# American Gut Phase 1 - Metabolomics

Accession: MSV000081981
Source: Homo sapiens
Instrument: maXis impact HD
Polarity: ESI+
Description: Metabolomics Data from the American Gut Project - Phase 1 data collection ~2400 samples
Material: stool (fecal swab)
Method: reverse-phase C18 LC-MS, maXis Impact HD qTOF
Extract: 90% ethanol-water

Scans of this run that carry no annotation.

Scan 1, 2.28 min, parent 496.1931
130.065; 8 / 144.080; 14 / 156.082; 22 / 159.090; 9
170.060; 9 / 183.092; 8 / 198.107; 8 / 210.093; 10
230.138; 9 / 240.100; 10 / 258.113; 28 / 276.124; 17
285.120; 9 / 303.133; 16 / 317.113; 27 / 334.137; 11
410.230; 20 / 412.150; 21 / 442.159; 21 / 458.248; 14
460.175; 41 / 461.178; 14 / 476.262; 11 / 478.185; 54
479.189; 10 / 494.193; 10 / 494.270; 23 / 496.191; 100

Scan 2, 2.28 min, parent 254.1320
87.047; 6 / 89.061; 35 / 103.038; 15 / 121.086; 13
128.108; 3 / 131.071; 13 / 133.050; 3 / 133.085; 43
134.072; 3 / 144.962; 3 / 150.061; 3 / 166.088; 6
177.113; 14 / 187.011; 3 / 207.055; 3 / 207.125; 16
235.115; 3 / 238.190; 3 / 239.149; 100 / 246.079; 4

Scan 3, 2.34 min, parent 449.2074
101.107; 5 / 126.058; 5 / 126.096; 3 / 128.070; 4
129.104; 6 / 140.108; 3 / 144.070; 4 / 147.114; 13
173.134; 3 / 183.076; 6 / 199.117; 4 / 230.154; 8
231.077; 4 / 254.147; 4 / 255.153; 7 / 256.128; 3
272.165; 16 / 274.166; 4 / 275.102; 7 / 290.104; 3
303.092; 5 / 318.168; 4 / 370.227; 4 / 385.212; 4
405.190; 10 / 413.175; 4 / 447.207; 6 / 449.206; 100

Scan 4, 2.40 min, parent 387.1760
84.044; 4 / 86.098; 6 / 97.027; 13 / 110.067; 5
118.066; 4 / 132.100; 10 / 133.104; 7 / 144.102; 4
164.070; 10 / 192.066; 26 / 193.068; 4 / 197.127; 22
209.130; 6 / 230.140; 20 / 243.135; 100 / 244.138; 12
245.138; 5 / 253.112; 11 / 255.139; 7 / 321.148; 18
339.155; 25 / 341.163; 6 / 351.155; 36 / 352.148; 6
369.170; 19 / 373.193; 6 / 385.210; 6 / 387.179; 6

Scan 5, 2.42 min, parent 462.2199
133.098; 4 / 152.067; 4 / 155.123; 6 / 160.041; 5
164.109; 5 / 181.132; 4 / 188.091; 5 / 197.131; 6
206.102; 4 / 212.126; 6 / 215.096; 4 / 230.143; 6
235.144; 4 / 272.200; 4 / 283.160; 8 / 284.166; 5
286.165; 5 / 303.171; 4 / 311.072; 4 / 311.166; 10
337.170; 6 / 378.201; 16 / 408.200; 8 / 426.229; 7
442.187; 4 / 444.235; 6 / 460.128; 4 / 462.224; 100

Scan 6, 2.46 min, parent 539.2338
196.060; 63 / 198.088; 20 / 216.125; 24 / 228.103; 32
230.122; 17 / 255.114; 18 / 262.116; 21 / 264.121; 38
280.111; 20 / 312.134; 28 / 313.154; 18 / 314.151; 20
340.129; 32 / 342.143; 25 / 360.148; 27 / 361.174; 24
388.151; 28 / 450.170; 15 / 455.191; 100 / 456.211; 67
457.200; 19 / 485.205; 41 / 486.208; 32 / 503.218; 46
504.219; 30 / 521.223; 68 / 522.235; 40 / 539.237; 65

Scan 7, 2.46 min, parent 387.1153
122.073; 24 / 123.079; 27 / 124.084; 11 / 137.081; 19
139.099; 4 / 144.097; 7 / 146.067; 5 / 191.132; 7
192.065; 15 / 197.130; 5 / 205.117; 5 / 221.140; 4
222.149; 6 / 228.084; 11 / 243.133; 43 / 244.139; 4
253.112; 15 / 254.111; 7 / 270.188; 5 / 281.110; 18
284.098; 5 / 314.027; 5 / 323.198; 4 / 339.155; 7
351.156; 10 / 369.171; 8 / 370.169; 7 / 387.116; 100

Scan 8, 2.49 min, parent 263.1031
91.053; 11 / 104.053; 3 / 116.069; 8 / 120.082; 13
121.082; 6 / 130.066; 14 / 132.045; 6 / 145.083; 4
146.060; 4 / 147.092; 8 / 157.082; 5 / 158.062; 11
173.106; 4 / 175.086; 37 / 176.091; 4 / 203.084; 28
217.105; 3 / 219.074; 20 / 235.112; 3 / 245.092; 100
246.097; 17 / 261.131; 4 / 263.100; 27

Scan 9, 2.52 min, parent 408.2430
86.097; 9 / 164.107; 14 / 194.117; 6 / 196.132; 8
210.114; 6 / 212.128; 14 / 230.139; 43 / 231.143; 5
245.187; 17 / 246.191; 4 / 248.149; 5 / 277.193; 3
323.197; 81 / 324.200; 16 / 353.208; 10 / 371.218; 100
372.222; 24 / 389.229; 69 / 390.233; 15 / 391.236; 3
408.243; 16

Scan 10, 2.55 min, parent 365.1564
84.046; 2 / 120.083; 6 / 125.057; 2 / 137.013; 3
156.074; 2 / 163.026; 3 / 173.076; 3 / 177.105; 3
185.078; 2 / 192.022; 5 / 194.030; 2 / 208.054; 3
218.063; 3 / 219.147; 3 / 236.014; 6 / 240.119; 3
245.084; 2 / 247.147; 4 / 301.166; 3 / 305.154; 4
306.161; 2 / 314.790; 3 / 321.121; 3 / 323.016; 3
340.124; 3 / 346.137; 4 / 363.160; 23 / 365.155; 100

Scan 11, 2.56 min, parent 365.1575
305.160; 9 / 363.163; 100 / 365.159; 33

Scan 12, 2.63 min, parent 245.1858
84.078; 6 / 85.062; 6 / 86.096; 100 / 87.086; 5
114.057; 7 / 123.040; 9 / 124.084; 6 / 132.100; 7
140.013; 5 / 164.082; 5 / 164.105; 6 / 169.080; 9
184.114; 6 / 195.081; 6 / 195.100; 7 / 199.173; 20
200.183; 7 / 201.068; 8 / 201.127; 10 / 203.060; 9
205.080; 7 / 214.078; 6 / 216.107; 8 / 219.020; 9
227.181; 6 / 231.087; 6 / 235.056; 7 / 245.184; 69

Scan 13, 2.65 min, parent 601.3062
122.071; 10 / 129.102; 6 / 144.082; 6 / 165.068; 7
199.098; 7 / 212.107; 6 / 213.126; 9 / 215.108; 8
237.065; 9 / 273.141; 6 / 283.036; 6 / 299.098; 6
301.137; 7 / 323.061; 6 / 324.130; 7 / 325.201; 6
371.226; 13 / 427.123; 6 / 437.246; 7 / 473.216; 6
511.192; 6 / 554.134; 7 / 565.267; 6 / 571.222; 6
587.141; 7 / 598.282; 7 / 599.281; 22 / 601.303; 100

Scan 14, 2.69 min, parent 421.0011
122.066; 5 / 130.067; 7 / 135.982; 4 / 141.091; 4
146.999; 4 / 165.016; 7 / 183.974; 5 / 198.994; 8
200.990; 5 / 201.050; 4 / 220.116; 5 / 221.021; 11
221.108; 4 / 223.018; 7 / 225.073; 4 / 238.984; 10
239.992; 4 / 240.982; 8 / 269.065; 7 / 271.095; 4
273.064; 4 / 292.990; 5 / 341.137; 6 / 376.117; 4
419.002; 83 / 419.163; 6 / 419.232; 4 / 421.000; 100

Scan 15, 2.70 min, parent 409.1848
86.097; 3 / 230.138; 7 / 323.197; 15 / 349.183; 12
371.218; 13 / 372.220; 3 / 389.231; 8 / 407.189; 100
407.240; 6 / 409.185; 15

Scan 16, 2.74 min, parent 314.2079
84.080; 5 / 95.016; 4 / 98.096; 21 / 103.076; 3
120.081; 3 / 125.104; 3 / 137.068; 3 / 148.047; 3
155.117; 16 / 169.136; 30 / 173.995; 3 / 183.114; 41
184.117; 10 / 200.104; 3 / 215.138; 100 / 216.141; 12
219.072; 3 / 268.196; 3 / 271.201; 3 / 273.891; 3
281.104; 3 / 292.148; 6 / 296.090; 3 / 297.119; 3
312.177; 7 / 314.209; 42

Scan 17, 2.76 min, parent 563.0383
271.032; 12 / 293.014; 100 / 294.017; 13 / 295.010; 16
344.998; 6

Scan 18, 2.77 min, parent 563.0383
271.030; 7 / 293.013; 100 / 294.016; 12 / 295.014; 11
311.023; 5

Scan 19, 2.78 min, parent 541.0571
116.027; 4 / 156.012; 41 / 157.013; 5 / 271.033; 100
272.031; 12 / 273.024; 7

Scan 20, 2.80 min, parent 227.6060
89.061; 11 / 93.069; 11 / 123.057; 7 / 133.017; 14
145.020; 12 / 146.021; 9 / 159.030; 9 / 161.063; 26
163.029; 13 / 163.941; 16 / 173.116; 10 / 174.076; 8
177.041; 15 / 180.064; 8 / 181.041; 30 / 183.078; 100
186.069; 8 / 186.955; 18 / 189.044; 36 / 190.004; 8
204.066; 9 / 205.044; 9 / 205.089; 79 / 207.055; 57
207.081; 16 / 208.070; 10 / 210.131; 11 / 213.067; 8

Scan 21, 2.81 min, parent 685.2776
89.061; 12 / 111.036; 5 / 133.067; 6 / 133.087; 19
135.080; 8 / 137.058; 5 / 156.014; 12 / 199.100; 8
223.031; 5 / 271.034; 13 / 273.046; 5 / 367.001; 6
376.085; 5 / 376.716; 8 / 415.253; 100 / 416.255; 19
417.270; 6 / 437.421; 5 / 446.125; 6 / 462.540; 6
483.126; 6 / 505.771; 6 / 534.058; 6 / 536.021; 6
605.453; 6 / 634.718; 5 / 670.975; 7 / 682.272; 6

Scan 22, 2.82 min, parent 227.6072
88.041; 16 / 119.012; 14 / 125.877; 11 / 126.085; 14
133.086; 13 / 135.944; 16 / 139.051; 45 / 139.977; 18
141.020; 16 / 141.064; 12 / 143.000; 16 / 145.017; 17
145.929; 12 / 159.035; 11 / 161.065; 47 / 161.962; 14
164.038; 18 / 181.954; 24 / 183.081; 38 / 183.112; 15
185.052; 21 / 186.960; 22 / 189.043; 20 / 205.091; 100
207.052; 41 / 208.132; 14 / 218.102; 21 / 224.029; 16

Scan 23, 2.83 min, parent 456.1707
107.062; 4 / 110.068; 10 / 120.080; 3 / 122.071; 11
123.079; 45 / 124.085; 32 / 133.053; 5 / 137.082; 4
139.101; 8 / 144.049; 12 / 147.100; 4 / 213.122; 3
221.139; 13 / 229.082; 3 / 229.156; 3 / 253.111; 13
254.121; 4 / 265.110; 19 / 273.167; 4 / 281.099; 6
282.116; 9 / 283.122; 100 / 284.126; 13 / 337.180; 4
416.426; 4 / 453.210; 37 / 454.225; 15 / 456.169; 61

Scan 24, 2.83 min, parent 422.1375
95.088; 10 / 121.953; 9 / 124.081; 10 / 144.051; 16
173.180; 9 / 175.029; 11 / 183.094; 38 / 184.076; 100
185.038; 10 / 185.086; 12 / 198.146; 10 / 217.085; 9
229.097; 42 / 230.093; 10 / 258.136; 11 / 274.115; 11
281.109; 9 / 285.118; 10 / 335.033; 11 / 349.125; 16
353.175; 10 / 366.208; 11 / 382.102; 13 / 411.191; 11
420.147; 10 / 420.184; 28 / 420.475; 10 / 422.139; 52

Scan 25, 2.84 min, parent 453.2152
283.124; 6 / 393.210; 18 / 451.215; 100 / 453.215; 9

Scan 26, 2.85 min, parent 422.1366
118.063; 8 / 123.076; 20 / 130.067; 17 / 132.974; 9
135.049; 8 / 146.063; 8 / 148.068; 11 / 156.085; 24
183.090; 27 / 184.076; 55 / 185.080; 26 / 194.067; 7
198.965; 11 / 200.091; 8 / 213.119; 13 / 229.098; 100
257.093; 14 / 285.125; 16 / 288.082; 8 / 319.011; 8
330.142; 7 / 349.091; 10 / 349.127; 24 / 358.140; 13
371.183; 7 / 377.020; 8 / 420.183; 11 / 422.136; 73

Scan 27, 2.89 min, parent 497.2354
107.071; 5 / 159.065; 5 / 171.121; 3 / 179.076; 3
195.093; 3 / 203.149; 2 / 205.014; 3 / 220.095; 3
222.022; 3 / 226.973; 3 / 227.054; 3 / 241.090; 3
261.099; 3 / 285.134; 3 / 290.095; 3 / 292.096; 3
303.145; 4 / 307.024; 3 / 346.166; 3 / 356.225; 3
378.179; 3 / 384.228; 3 / 443.315; 3 / 477.231; 3
478.572; 3 / 494.126; 3 / 494.217; 4 / 497.234; 100

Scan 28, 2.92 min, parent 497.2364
437.236; 10 / 495.240; 100 / 497.237; 27

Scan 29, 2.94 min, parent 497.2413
437.237; 13 / 495.240; 100 / 497.239; 10

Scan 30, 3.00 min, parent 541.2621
122.072; 1 / 164.104; 1 / 178.116; 1 / 203.141; 1
207.115; 1 / 221.131; 1 / 225.012; 1 / 238.065; 1
240.158; 1 / 253.118; 1 / 264.108; 1 / 297.049; 1
314.084; 1 / 325.066; 1 / 363.162; 1 / 377.012; 1
380.111; 1 / 410.133; 1 / 424.168; 1 / 481.268; 3
484.001; 1 / 498.229; 1 / 498.489; 1 / 538.274; 1
539.171; 2 / 539.217; 1 / 539.268; 9 / 541.263; 100
